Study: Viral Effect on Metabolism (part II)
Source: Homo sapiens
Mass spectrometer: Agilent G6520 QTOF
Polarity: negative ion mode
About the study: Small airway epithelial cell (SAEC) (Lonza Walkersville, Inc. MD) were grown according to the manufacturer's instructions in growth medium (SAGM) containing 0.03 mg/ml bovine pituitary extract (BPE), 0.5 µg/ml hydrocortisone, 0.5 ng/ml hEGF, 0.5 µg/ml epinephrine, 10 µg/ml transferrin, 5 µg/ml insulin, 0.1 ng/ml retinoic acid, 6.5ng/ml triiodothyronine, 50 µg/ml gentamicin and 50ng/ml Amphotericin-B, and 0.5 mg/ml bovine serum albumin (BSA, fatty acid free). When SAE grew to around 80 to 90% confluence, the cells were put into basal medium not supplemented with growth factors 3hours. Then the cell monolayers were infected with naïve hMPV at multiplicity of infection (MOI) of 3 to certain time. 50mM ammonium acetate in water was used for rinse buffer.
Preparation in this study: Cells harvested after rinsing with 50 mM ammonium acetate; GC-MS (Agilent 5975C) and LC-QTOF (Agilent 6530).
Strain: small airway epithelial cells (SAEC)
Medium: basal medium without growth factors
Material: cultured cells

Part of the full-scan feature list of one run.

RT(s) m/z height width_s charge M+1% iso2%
257 239.128 7.6e2 14 - - -
258 271.020 9.9e2 7 - - -
259 233.001 1.7e3 15 - - -
259 365.261 1.5e3 21 - - -
259 173.957 1.4e3 157 - - -
259 210.924 1.0e3 8 - - -
259 289.074 9.8e2 15 - - -
259 234.998 9.0e2 25 - - -
260 318.145 8.2e2 10 - - -
261 204.912 1.1e3 22 - - -
261 351.092 1.1e3 26 - - -
261 447.134 9.3e2 13 - - -
262 263.041 1.7e3 9 - - -
262 135.971 1.6e3 49 - - -
262 262.073 1.2e3 42 - - -
262 956.967 1.2e3 11 - - -
263 271.008 1.1e3 10 - - -
263 287.101 9.6e2 15 - - -
263 257.048 8.9e2 8 - - -
264 188.939 1.1e3 52 - - -
265 194.905 1.6e3 39 - - -
265 250.032 8.1e2 10 - - -
266 383.121 8.2e2 16 - - -
267 307.014 1.2e3 26 - - -
268 194.937 1.7e3 18 - - -
268 327.016 1.2e3 27 - - -
268 258.921 1.2e3 62 - - -
268 265.024 9.4e2 5 - - -
268 186.972 9.0e2 25 - - -
269 119.977 7.6e2 34 - - -
270 345.088 1.2e3 39 - - -
270 286.044 8.9e2 41 - - -
271 269.043 1.2e3 95 - - -
271 192.901 8.3e2 7 - - -
271 305.025 8.2e2 15 - - -
272 447.274 1.0e3 28 - - -
272 276.050 8.5e2 40 - - -
273 447.268 8.0e2 6 - - -
273 419.239 7.8e2 6 - - -
274 271.013 1.2e3 13 - - -
